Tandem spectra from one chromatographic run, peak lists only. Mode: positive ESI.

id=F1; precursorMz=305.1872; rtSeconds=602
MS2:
302.2394,999;
147.1085,838;
95.0846,790;
238.9108,790;
242.2037,790;
284.9656,757;
289.1865,628;
263.1568,612;
303.1081,500;
303.1417,500
END

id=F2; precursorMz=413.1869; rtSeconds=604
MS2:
410.4670,999;
411.4710,934;
301.1408,605;
226.9465,311;
231.0810,276;
177.1285,259;
411.1271,253;
214.2517,247;
161.1331,229;
371.1657,217
END

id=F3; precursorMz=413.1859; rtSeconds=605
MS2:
410.4667,999;
411.4725,496;
410.2035,207;
268.0496,199;
158.1839,180;
301.1377,180;
209.1361,176;
191.1776,172;
325.2030,152;
411.3407,152
END

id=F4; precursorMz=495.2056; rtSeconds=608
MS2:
226.9482,999;
492.5435,359;
413.2653,267;
362.9296,234;
327.0755,231;
158.9633,212;
493.2241,212;
470.1891,179;
479.1192,176;
455.1371,172
END

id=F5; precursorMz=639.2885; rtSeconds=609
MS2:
226.9505,999;
413.2734,925;
327.1547,865;
591.3078,686;
364.9284,671;
253.1409,641;
391.1785,627;
429.2399,627;
610.7662,627;
635.4255,597
END

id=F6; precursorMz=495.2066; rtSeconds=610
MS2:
413.2690,999;
226.9501,919;
492.5661,339;
415.2747,311;
414.2673,302;
414.2990,278;
381.1144,255;
493.2930,250;
492.5301,245;
470.8583,226
END

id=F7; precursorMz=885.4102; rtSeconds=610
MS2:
495.2993,999;
413.2646,436;
496.3016,345;
497.3072,104;
414.2674,87;
301.1415,55;
226.9523,51;
415.2717,37;
270.9769,19;
498.9038,18
END

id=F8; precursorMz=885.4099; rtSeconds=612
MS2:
495.2975,999;
413.2625,517;
496.3023,180;
414.2703,160;
497.3090,146;
158.9651,143;
492.5481,137;
498.8986,101;
493.5494,96;
243.0991,86
END

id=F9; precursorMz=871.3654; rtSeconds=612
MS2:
413.2639,999;
414.2667,281;
482.5301,122;
415.2719,88;
481.2532,80;
301.1451,64;
481.5573,52;
480.5481,43;
803.5538,41;
484.3007,40
END

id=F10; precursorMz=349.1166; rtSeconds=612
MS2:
226.9490,999;
161.0956,874;
119.0841,835;
177.1581,644;
121.0981,539;
347.1263,539;
213.1232,532;
157.1014,473;
137.1258,467;
133.1038,414
END

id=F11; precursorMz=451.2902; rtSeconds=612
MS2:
413.2635,999;
414.2688,118;
301.1337,29;
449.2767,24;
449.2253,15;
193.1140,15;
199.0879,15;
269.8609,15;
405.9231,14;
414.0941,14
END

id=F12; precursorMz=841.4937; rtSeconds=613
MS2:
413.2674,999;
226.9492,555;
451.3748,510;
414.2701,400;
452.3749,335;
566.8825,155;
430.9084,108;
415.2719,105;
634.8723,101;
702.8672,100
END

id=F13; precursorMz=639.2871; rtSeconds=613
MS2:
311.3000,999;
253.1092,934;
273.1461,902;
226.9549,886;
261.1462,886;
157.0798,805;
353.2140,789;
328.2136,773;
569.3740,757;
617.9173,741
END

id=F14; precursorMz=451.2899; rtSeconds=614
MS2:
413.2661,999;
414.2661,229;
449.3248,79;
413.1754,61;
448.3043,61;
351.2013,55;
158.9938,54;
165.1231,51;
262.8887,51;
298.9275,51
END

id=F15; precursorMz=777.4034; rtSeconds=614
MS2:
226.9501,999;
521.3128,635;
523.3261,500;
138.0548,400;
414.2641,347;
775.4055,347;
774.4805,341;
175.1111,329;
178.1018,317;
441.2824,317
END

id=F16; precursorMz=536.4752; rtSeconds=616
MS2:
284.2939,999;
129.9834,583;
472.2493,454;
213.1812,424;
265.9673,394;
471.8473,379;
225.0650,371;
351.8540,341;
440.2024,341;
98.1039,333
END

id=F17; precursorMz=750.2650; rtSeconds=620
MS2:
709.3790,999;
711.3783,589;
710.3847,487;
712.3816,177;
713.3825,55;
693.3432,47;
226.9515,23;
683.4409,22;
747.5395,19;
430.9315,18
END

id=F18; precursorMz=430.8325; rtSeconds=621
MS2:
226.9504,999;
429.2749,300;
158.9641,249;
90.9758,211;
429.3041,194;
428.2821,154;
428.4240,116;
123.1152,113;
428.2346,113;
371.2196,111
END

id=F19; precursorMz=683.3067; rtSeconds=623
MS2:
679.4926,999;
680.9644,931;
617.3835,915;
427.2964,898;
178.1629,846;
226.9575,846;
681.4178,846;
223.1319,829;
354.3856,829;
549.8828,812
END

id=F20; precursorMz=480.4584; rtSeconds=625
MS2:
478.2774,999;
441.2882,861;
343.2171,775;
442.2910,680;
226.9554,620;
362.9271,577;
450.2367,525;
459.2746,517;
477.2665,517;
256.3026,500
END

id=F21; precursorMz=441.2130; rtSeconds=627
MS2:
438.2339,999;
439.2792,769;
441.2134,360;
226.9418,307;
327.2256,274;
262.9072,259;
357.1503,245;
403.2643,245;
158.9603,240;
249.1449,240
END

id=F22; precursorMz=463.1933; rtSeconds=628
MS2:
393.2067,999;
461.1634,955;
232.1248,753;
331.1317,724;
331.1752,709;
461.3022,709;
210.1209,680;
205.1293,666;
424.8922,651;
245.2251,637
END

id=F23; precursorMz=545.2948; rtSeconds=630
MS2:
419.2854,999;
543.2872,836;
510.3473,590;
480.2933,563;
542.3497,554;
130.1537,509;
237.1901,509;
409.8431,500;
478.1677,490;
337.8683,472
END

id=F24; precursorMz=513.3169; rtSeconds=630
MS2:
511.5609,999;
510.5596,712;
492.5440,688;
226.9477,680;
242.9211,639;
158.9599,606;
511.3532,565;
375.9480,541;
447.8499,500;
172.1168,483
END

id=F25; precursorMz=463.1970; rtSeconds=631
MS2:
226.9447,999;
362.9282,791;
216.0982,749;
173.0074,721;
243.9363,707;
393.2110,693;
461.2900,680;
389.2230,652;
122.9247,638;
447.7657,638
END

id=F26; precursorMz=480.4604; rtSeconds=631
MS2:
441.3004,999;
254.2830,623;
478.2824,317;
166.0928,311;
257.3040,290;
439.2849,290;
256.3038,285;
477.7898,285;
306.0202,268;
345.9099,268
END

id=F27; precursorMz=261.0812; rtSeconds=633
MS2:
259.1122,999;
259.0758,610;
159.0859,571;
259.2771,545;
248.1223,519;
195.1096,506;
237.1020,493;
203.0091,480;
259.2172,480;
213.0675,467
END

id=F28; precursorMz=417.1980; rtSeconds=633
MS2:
282.9596,999;
349.1823,999;
226.9512,843;
415.3058,687;
323.6866,476;
301.1304,440;
215.1055,431;
253.0580,431;
276.1562,431;
362.9424,431
END

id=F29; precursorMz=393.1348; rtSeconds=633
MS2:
137.0562,999;
313.2097,708;
391.1839,521;
149.0210,486;
227.1979,486;
226.9551,478;
151.0730,461;
257.2247,444;
391.3154,418;
254.1607,410
END

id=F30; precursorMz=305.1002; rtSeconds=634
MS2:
174.1381,999;
303.1401,964;
303.1036,907;
238.0930,712;
302.1247,597;
212.1104,563;
212.2293,517;
158.9657,448;
289.1454,448;
165.0539,413
END

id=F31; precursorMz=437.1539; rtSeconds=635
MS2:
434.2811,999;
184.8898,732;
208.1761,719;
172.1117,706;
390.2853,666;
399.3054,653;
301.1750,612;
214.2545,599;
252.8717,573;
253.8725,546
END

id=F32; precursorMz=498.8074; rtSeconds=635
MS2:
226.9519,999;
362.9297,283;
158.9627,225;
495.5797,126;
90.9776,102;
359.2035,87;
430.9129,78;
232.1223,76;
497.2260,76;
447.3889,75
END

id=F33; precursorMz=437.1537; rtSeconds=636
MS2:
434.2848,999;
125.0965,569;
371.1607,504;
252.8743,485;
390.1704,476;
336.2896,448;
129.9838,430;
149.0280,420;
366.9828,420;
339.1378,411
END

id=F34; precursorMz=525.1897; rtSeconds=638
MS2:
522.5974,999;
523.5950,599;
388.8076,179;
465.5178,165;
320.8571,159;
232.1308,148;
134.9994,145;
108.0831,139;
361.1587,139;
268.2999,133
END

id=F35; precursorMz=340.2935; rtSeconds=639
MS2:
322.3985,999;
338.2918,870;
272.1298,854;
149.0667,790;
107.0058,741;
235.1264,741;
323.1599,725;
171.0295,661;
326.1679,645;
338.3394,645
END

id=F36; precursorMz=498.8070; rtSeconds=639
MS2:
226.9513,999;
158.9622,322;
184.8894,222;
227.9539,198;
456.3054,138;
362.9284,134;
430.9423,134;
230.9347,130;
90.9811,124;
497.2321,124
END

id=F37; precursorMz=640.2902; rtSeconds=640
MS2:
226.9453,999;
440.9534,572;
257.9492,551;
266.9716,551;
132.9862,541;
253.0923,541;
515.8944,500;
637.3102,489;
333.1840,478;
345.9580,478
END

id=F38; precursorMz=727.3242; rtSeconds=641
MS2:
685.4349,999;
320.8595,724;
184.8880,700;
725.1451,591;
423.3083,558;
641.3665,533;
686.4248,525;
705.8234,525;
606.4892,500;
405.0648,483
END

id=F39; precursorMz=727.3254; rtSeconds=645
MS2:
685.4290,999;
441.2867,908;
252.8707,561;
724.4844,561;
200.9555,553;
686.4316,520;
308.1086,512;
725.4216,495;
724.4376,446;
723.5272,421
END

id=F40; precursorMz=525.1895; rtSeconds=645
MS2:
523.5971,999;
522.5932,844;
270.3131,190;
522.5256,187;
522.2635,165;
109.0865,160;
218.1243,157;
136.0625,132;
186.8901,129;
321.8662,129
END

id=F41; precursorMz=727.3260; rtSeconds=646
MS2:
685.4398,999;
686.4476,985;
226.9518,839;
237.1445,437;
420.8860,430;
456.8604,361;
305.1403,340;
332.1570,340;
373.2681,340;
135.0849,333
END

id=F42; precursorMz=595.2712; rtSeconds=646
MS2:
173.0828,999;
593.4431,620;
184.8846,586;
525.2774,586;
430.9085,534;
593.3420,517;
189.0864,482;
361.2417,439;
268.3095,431;
592.9033,431
END

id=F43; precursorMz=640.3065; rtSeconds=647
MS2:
311.2873,999;
569.3149,851;
307.9691,802;
570.3693,704;
159.9652,691;
231.1949,679;
213.1660,666;
570.3361,666;
563.3391,654;
638.7478,629
END

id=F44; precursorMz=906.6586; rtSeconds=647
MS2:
226.9513,999;
903.5591,289;
498.8987,213;
634.8741,171;
770.8474,153;
702.8638,145;
362.9266,138;
904.5660,118;
839.5233,105;
670.1760,101
END

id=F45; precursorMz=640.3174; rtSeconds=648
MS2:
226.9524,999;
569.3212,463;
471.1302,445;
638.6094,433;
301.1678,385;
637.4624,385;
438.8656,337;
203.0606,331;
439.0490,331;
283.2680,319
END

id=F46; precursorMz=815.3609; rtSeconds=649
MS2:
226.9552,999;
542.9326,788;
400.2118,687;
472.9069,570;
812.5107,554;
407.2351,484;
362.9276,476;
634.8889,476;
150.1251,445;
581.3201,429
END

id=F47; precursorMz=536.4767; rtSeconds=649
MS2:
265.9624,999;
533.3651,733;
375.2558,586;
266.9699,495;
317.1551,486;
136.0468,477;
129.9955,468;
158.9711,458;
451.8108,458;
280.9088,449
END

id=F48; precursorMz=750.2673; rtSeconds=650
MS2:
709.3803,999;
711.3803,520;
710.3840,417;
712.3814,191;
693.3453,30;
694.3528,22;
713.3921,17;
226.9519,17;
655.3163,15;
695.3409,12
END

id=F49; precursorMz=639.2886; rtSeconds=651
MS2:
232.9751,999;
606.4023,910;
300.9847,766;
226.9492,755;
570.2969,699;
301.1055,677;
215.0855,610;
301.1884,599;
554.9942,577;
160.0816,544
END

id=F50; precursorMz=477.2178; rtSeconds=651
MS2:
228.2685,999;
337.1530,834;
475.2916,702;
475.3611,692;
441.2938,637;
474.1036,626;
242.2839,604;
256.3038,582;
475.2109,549;
358.1674,516
END

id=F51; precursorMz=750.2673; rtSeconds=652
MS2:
709.3790,999;
711.3791,484;
710.3818,433;
712.3821,163;
693.3470,35;
713.3819,25;
694.3486,18;
654.3102,13;
695.3411,11
END

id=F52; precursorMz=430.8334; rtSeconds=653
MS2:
226.9499,999;
158.9624,204;
429.3133,183;
227.9507,103;
429.2763,82;
362.9272,62;
184.8822,60;
429.1588,60;
415.2485,57;
371.2171,56
END

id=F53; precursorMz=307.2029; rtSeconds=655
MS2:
305.1558,999;
305.3073,84;
305.2310,78;
122.0570,70;
196.8861,64;
238.9063,46;
214.1078,45
END

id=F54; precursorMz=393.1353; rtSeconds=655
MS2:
226.9452,999;
243.0605,886;
315.1578,867;
329.1315,829;
391.2784,829;
390.2479,754;
391.1879,735;
318.0787,716;
221.9699,679;
232.0878,679
END

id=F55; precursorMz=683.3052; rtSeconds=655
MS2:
226.9453,999;
158.9617,726;
283.2598,585;
437.7881,575;
317.2064,555;
362.9220,545;
385.2797,545;
189.0996,535;
529.3027,535;
628.3392,535
END

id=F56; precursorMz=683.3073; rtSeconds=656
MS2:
226.9570,999;
316.1941,875;
613.3450,713;
680.4182,533;
430.9281,504;
614.3420,494;
129.9904,476;
317.9018,466;
460.0042,466;
663.4367,447
END

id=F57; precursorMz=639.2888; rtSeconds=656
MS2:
226.9513,999;
158.9638,902;
637.3866,818;
228.9643,791;
409.2555,763;
636.3658,763;
371.1526,735;
227.0085,694;
248.1248,680;
472.9393,652
END

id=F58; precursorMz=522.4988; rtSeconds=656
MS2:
464.5125,999;
455.3076,824;
283.3339,699;
520.3250,687;
309.1958,600;
465.5218,600;
184.8851,587;
519.5825,587;
281.9724,562;
253.1429,549
END

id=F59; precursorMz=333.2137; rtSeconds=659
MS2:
331.2144,999;
265.9661,425;
331.0965,316;
115.0752,304;
195.9946,304;
197.9749,299;
95.0145,287;
287.0918,258;
188.1414,235;
331.1819,235
END

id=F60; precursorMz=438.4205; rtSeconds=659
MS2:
371.1654,999;
229.9990,926;
153.8618,852;
315.1443,837;
387.8008,750;
436.4881,720;
375.2785,706;
322.8569,661;
372.8348,661;
301.1657,632
END

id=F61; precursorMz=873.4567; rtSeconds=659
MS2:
441.2965,999;
455.3095,680;
226.9492,282;
442.2986,262;
456.3134,239;
443.3004,149;
566.8817,148;
430.9064,122;
498.9021,119;
803.5744,111
END

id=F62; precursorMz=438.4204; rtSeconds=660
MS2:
293.8578,999;
242.2811,929;
201.0413,717;
122.0359,689;
226.9528,647;
271.2588,647;
315.1559,633;
342.8654,633;
258.9453,619;
185.8887,605
END

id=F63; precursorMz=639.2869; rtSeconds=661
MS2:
226.9494,999;
637.3837,924;
283.2611,848;
158.9608,801;
333.2739,773;
230.9601,528;
362.9323,500;
151.1469,490;
232.9846,490;
635.4247,490
END

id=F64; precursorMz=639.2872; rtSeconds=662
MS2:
226.9497,999;
412.2667,639;
227.9565,588;
637.3557,531;
284.2677,493;
635.4484,449;
636.4168,411;
255.2320,398;
364.9272,398;
637.4505,386
END

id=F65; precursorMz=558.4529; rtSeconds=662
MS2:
556.5355,999;
282.3173,834;
216.9255,679;
420.8897,602;
158.9611,553;
556.8533,553;
322.2398,543;
125.1089,524;
352.9007,485;
495.3220,485
END

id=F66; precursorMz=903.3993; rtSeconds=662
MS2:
226.9518,999;
441.2958,209;
702.8751,185;
430.9175,154;
634.8760,144;
362.9268,142;
158.9624,138;
635.9034,126;
567.8996,124;
851.7271,116
END

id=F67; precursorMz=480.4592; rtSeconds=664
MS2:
441.2959,999;
256.2590,159;
442.2997,156;
242.2817,135;
228.2312,129;
254.2837,116;
217.1183,95;
433.3304,95;
339.2122,87;
257.2602,86
END

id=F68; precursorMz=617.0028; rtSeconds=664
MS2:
613.3347,999;
451.2075,828;
614.3577,792;
481.2684,558;
573.8549,558;
300.0661,477;
378.9069,459;
298.0952,450;
553.2936,450;
134.1019,441
END

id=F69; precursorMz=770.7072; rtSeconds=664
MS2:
226.9505,999;
430.9120,451;
498.8961,394;
566.8833,292;
362.9245,287;
634.8677,274;
158.9630,224;
267.0245,185;
702.8568,175;
133.1014,164
END

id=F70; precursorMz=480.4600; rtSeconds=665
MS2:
441.2945,999;
442.3125,517;
289.1894,302;
149.0200,201;
443.3098,199;
480.4534,199;
312.0868,188;
258.3017,167;
254.2722,151;
256.2628,151
END

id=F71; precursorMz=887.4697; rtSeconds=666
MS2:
455.3119,999;
456.3126,348;
226.9468,189;
362.9168,123;
457.3225,117;
815.5388,105;
134.0190,75;
171.0041,65;
885.3384,65;
839.4236,64
END

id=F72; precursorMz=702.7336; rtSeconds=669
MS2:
430.9120,999;
498.9009,413;
362.9248,393;
226.9516,367;
566.8892,364;
158.9635,228;
271.0757,168;
431.9104,139;
669.4611,118;
469.9385,111
END

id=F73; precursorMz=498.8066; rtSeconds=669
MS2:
226.9510,999;
455.3108,830;
158.9631,446;
456.3165,401;
294.9355,240;
463.2808,193;
362.9263,159;
430.9091,142;
496.3282,126;
209.0441,118
END

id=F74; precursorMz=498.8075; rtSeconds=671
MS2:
226.9502,999;
455.3112,737;
362.9247,260;
456.3121,211;
294.9339,110;
158.9631,106;
497.2461,102;
430.9135,98;
497.2979,74;
496.3177,74
END

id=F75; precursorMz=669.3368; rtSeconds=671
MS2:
667.3979,999;
226.9515,688;
430.9121,386;
362.9246,373;
158.9675,308;
270.9865,253;
666.6447,233;
666.4357,205;
537.8994,192;
566.9219,192
END

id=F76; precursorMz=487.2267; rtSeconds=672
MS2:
485.2880,999;
226.9510,356;
485.3821,281;
158.9656,244;
122.0958,226;
484.2719,204;
447.2495,195;
227.0962,189;
448.2497,186;
484.4864,179
END

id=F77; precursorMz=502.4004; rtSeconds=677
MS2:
226.9480,999;
437.2343,755;
311.2085,626;
158.9619,585;
184.8876,578;
320.8619,489;
461.2795,476;
500.5099,476;
363.9329,360;
267.1806,340
END

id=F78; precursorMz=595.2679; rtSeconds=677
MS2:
497.2805,999;
498.2806,681;
553.3359,403;
226.9512,363;
499.2801,291;
456.8295,273;
349.9082,269;
525.2892,269;
330.1845,238;
161.1355,229
END

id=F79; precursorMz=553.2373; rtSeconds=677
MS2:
497.2775,999;
551.3530,455;
498.2819,180;
550.6183,139;
441.2110,130;
499.2802,102;
551.6255,91;
127.0427,64;
235.0521,51;
288.1481,50
END

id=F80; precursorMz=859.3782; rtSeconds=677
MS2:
226.9505,999;
441.2964,729;
438.5029,710;
442.2974,509;
439.5012,357;
158.9608,294;
357.2301,274;
450.2638,274;
751.5442,274;
855.6930,274
END

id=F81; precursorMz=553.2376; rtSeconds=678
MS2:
497.2785,999;
551.3552,614;
498.2804,457;
550.6255,158;
551.6276,100;
499.2838,57;
347.2113,42;
441.2110,41;
550.4890,38;
402.8020,36
END

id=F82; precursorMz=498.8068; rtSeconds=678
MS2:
226.9503,999;
455.3152,332;
456.3105,253;
362.9209,205;
497.2802,165;
430.9193,160;
158.9619,156;
227.9547,116;
455.1325,90;
184.8887,86
END

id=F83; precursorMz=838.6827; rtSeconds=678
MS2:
226.9492,999;
430.9174,278;
771.4756,266;
566.8840,248;
634.8788,224;
355.0673,159;
770.8503,143;
651.8970,135;
836.4844,117;
203.0661,109
END

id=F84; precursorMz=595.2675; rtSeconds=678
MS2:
497.2778,999;
525.2858,540;
226.9505,469;
498.2850,313;
441.2240,292;
553.3403,268;
593.3552,228;
526.2917,211;
593.4117,197;
497.3420,177
END

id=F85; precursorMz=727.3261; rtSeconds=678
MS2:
685.4324,999;
686.4348,827;
158.9607,763;
724.5000,655;
221.1181,634;
227.9547,634;
493.1310,634;
239.1042,623;
226.9460,612;
300.9880,602
END

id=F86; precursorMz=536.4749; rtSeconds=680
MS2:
265.9575,999;
158.9671,700;
534.5549,487;
284.2969,441;
534.3486,370;
226.9476,360;
529.3548,345;
469.3292,314;
269.3146,299;
255.2943,289
END

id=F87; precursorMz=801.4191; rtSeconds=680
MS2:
226.9528,999;
362.9217,668;
799.4851,567;
430.9015,523;
566.8905,509;
150.1287,408;
801.4119,355;
799.7490,331;
283.0230,327;
679.8048,322
END

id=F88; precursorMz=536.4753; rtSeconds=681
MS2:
265.9593,999;
226.9494,668;
534.3425,487;
401.9262,445;
494.5232,440;
469.3287,430;
493.5502,393;
536.4797,388;
137.0627,352;
532.8771,352
END

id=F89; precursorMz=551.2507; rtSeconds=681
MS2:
481.2559,999;
497.2811,840;
548.3854,404;
395.0993,377;
503.2964,377;
189.0676,357;
445.1396,337;
152.0701,331;
282.3092,331;
310.3051,324
END

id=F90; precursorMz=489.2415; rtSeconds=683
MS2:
487.3250,999;
486.3193,467;
448.2590,415;
455.3238,350;
210.1330,344;
420.7977,344;
486.8030,338;
485.5254,318;
319.1319,312;
486.4466,305
END

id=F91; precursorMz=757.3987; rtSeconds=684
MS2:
755.4509,999;
158.9635,605;
556.8624,479;
226.9507,404;
221.9657,313;
418.2921,293;
327.2272,288;
359.2346,288;
320.2282,277;
621.4847,267
END

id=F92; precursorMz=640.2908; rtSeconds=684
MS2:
569.3207,999;
283.2645,973;
638.4047,706;
570.3238,681;
158.9618,612;
226.9495,586;
255.2362,500;
435.2804,491;
553.4306,465;
149.1307,456
END

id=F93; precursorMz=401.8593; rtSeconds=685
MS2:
175.0740,999;
399.2205,278;
176.0795,170;
399.3028,166;
226.9492,146;
227.9642,140;
283.2620,113;
173.0217,107;
321.1368,107;
364.1882,105
END

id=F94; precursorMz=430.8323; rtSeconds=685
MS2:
226.9510,999;
429.3183,227;
158.9617,164;
311.2921,91;
362.9228,87;
294.9413,86;
428.2434,78;
227.9521,75;
428.3156,72;
428.3838,72
END

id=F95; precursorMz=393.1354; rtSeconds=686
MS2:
149.0222,999;
226.9523,561;
391.1636,363;
172.1148,349;
391.2061,335;
305.1526,328;
121.1124,287;
253.1288,287;
245.1485,260;
329.0007,260
END

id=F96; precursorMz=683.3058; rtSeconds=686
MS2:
226.9542,999;
613.3519,962;
681.5598,839;
679.4943,654;
173.0847,641;
663.0775,629;
128.9589,617;
305.1734,605;
681.3966,605;
494.2686,580
END

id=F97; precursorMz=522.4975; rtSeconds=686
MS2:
480.5104,999;
481.5159,487;
122.0951,463;
184.8862,445;
320.8543,438;
455.3105,396;
503.3074,396;
485.2942,329;
519.5611,329;
239.1511,317
END

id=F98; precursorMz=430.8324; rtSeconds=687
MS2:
226.9493,999;
429.3144,141;
429.2437,94;
158.9644,84;
206.0342,61;
161.0219,59;
122.0906,56;
163.1168,55;
415.2343,53;
133.0876,50
END

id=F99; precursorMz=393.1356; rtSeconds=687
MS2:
391.1837,999;
391.2700,774;
158.9599,458;
256.9666,433;
133.0968,400;
349.2906,400;
226.9497,391;
391.1545,350;
327.0932,341;
390.1752,325
END

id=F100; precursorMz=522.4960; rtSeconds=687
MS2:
480.5154,999;
481.5099,694;
184.8872,357;
455.3129,313;
441.2912,285;
453.1776,265;
520.5598,257;
270.3140,249;
242.1754,241;
442.3108,233
END

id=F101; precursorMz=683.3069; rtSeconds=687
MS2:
226.9532,999;
496.2627,571;
681.3767,464;
613.3296,442;
379.9223,428;
275.1721,421;
312.2906,400;
430.9173,393;
378.9068,385;
287.1559,378
END

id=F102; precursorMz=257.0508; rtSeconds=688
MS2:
120.9903,999;
177.1070,766;
235.0842,733;
193.1164,716;
239.1439,700;
108.0522,666;
255.1483,599;
137.0906,583;
255.0657,583;
255.1849,450
END

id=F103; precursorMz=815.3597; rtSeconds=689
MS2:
813.6381,999;
430.9125,720;
126.1404,531;
419.2963,513;
158.9603,495;
132.9865,468;
150.1247,459;
401.2694,450;
667.3342,441;
141.1200,432
END

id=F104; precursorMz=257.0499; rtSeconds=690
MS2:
255.1201,999;
73.8956,695;
228.8542,695;
133.0879,681;
120.9831,666;
215.1296,666;
177.0751,608;
226.1113,593;
214.1180,579;
187.0531,550
END

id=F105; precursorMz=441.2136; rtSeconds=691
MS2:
438.5033,999;
439.5059,665;
438.2416,80;
242.2837,52;
439.2381,50;
371.1653,49;
355.1696,33;
273.0646,32;
337.3687,31;
191.1782,30
END

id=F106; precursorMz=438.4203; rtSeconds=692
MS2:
354.9821,999;
371.1671,846;
199.9878,777;
371.2089,777;
436.2233,735;
291.1969,722;
368.1483,722;
214.2493,680;
372.8208,638;
217.1014,569
END

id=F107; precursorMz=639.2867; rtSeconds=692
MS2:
637.4022,999;
283.2616,952;
226.9459,624;
311.3043,449;
567.3261,402;
297.9999,375;
255.2412,369;
570.3143,362;
553.3047,342;
226.1714,329
END

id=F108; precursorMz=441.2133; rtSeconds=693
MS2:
438.5024,999;
439.5062,635;
438.2391,160;
439.2414,84;
439.3431,42;
376.2400,40;
371.1604,37;
171.1424,34;
399.2335,34;
438.8120,34
END

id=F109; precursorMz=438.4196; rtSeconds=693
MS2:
435.2762,999;
243.2858,838;
129.9799,806;
295.1898,790;
214.2433,773;
378.2728,758;
216.9195,741;
242.2830,741;
287.1398,741;
436.2648,741
END

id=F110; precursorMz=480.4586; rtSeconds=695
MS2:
441.2971,999;
442.3023,398;
243.9499,280;
228.2358,274;
415.2729,274;
298.3187,254;
256.2585,248;
329.1731,243;
446.2744,243;
141.1277,238
END

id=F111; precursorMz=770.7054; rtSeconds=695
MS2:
226.9507,999;
566.8877,413;
702.8580,357;
430.9159,349;
634.8725,275;
498.8980,208;
447.2502,187;
767.4955,175;
359.1546,162;
104.1034,151
END

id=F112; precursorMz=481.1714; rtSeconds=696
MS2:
441.2973,999;
149.0207,444;
443.3107,330;
464.4069,315;
442.2992,300;
331.2152,265;
127.1502,255;
479.2292,255;
211.0045,250;
411.2351,245
END

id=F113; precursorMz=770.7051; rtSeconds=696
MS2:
226.9497,999;
498.8998,416;
566.8904,339;
430.9077,313;
362.9250,291;
158.9621,212;
295.2193,164;
707.4691,148;
435.2287,140;
634.8706,140
END

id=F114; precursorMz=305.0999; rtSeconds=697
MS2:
303.1319,999;
303.1752,637;
216.1360,594;
238.9491,594;
265.1697,594;
265.9771,550;
236.9755,536
END

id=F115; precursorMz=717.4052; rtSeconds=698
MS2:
715.4077,999;
226.9479,900;
715.5168,831;
715.5301,816;
447.9030,770;
265.9706,480;
713.4337,465;
536.8600,442;
713.4934,427;
362.9392,419
END

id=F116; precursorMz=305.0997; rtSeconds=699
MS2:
303.1394,999;
303.1015,487;
172.0957,329;
290.1709,285;
303.1765,285;
232.9958,253;
151.9915,234;
212.2375,228;
303.2769,228
END

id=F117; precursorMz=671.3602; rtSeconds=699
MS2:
669.4845,999;
669.4085,918;
417.2584,883;
401.9300,552;
668.4524,453;
311.2941,424;
158.9618,395;
668.6302,354;
395.2888,348;
669.6144,348
END

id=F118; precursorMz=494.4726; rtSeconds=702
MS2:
226.9496,999;
455.3131,281;
491.2996,279;
362.9243,226;
158.9618,203;
492.5465,190;
447.3495,186;
456.3128,175;
492.2900,167;
149.0248,131
END

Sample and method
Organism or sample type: Cyanobacteria
Mass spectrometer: maXis
Preparation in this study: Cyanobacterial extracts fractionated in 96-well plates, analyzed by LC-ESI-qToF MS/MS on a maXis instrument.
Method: LC-ESI-qToF MS/MS, maXis
Title: Cyanobacteria
Accession: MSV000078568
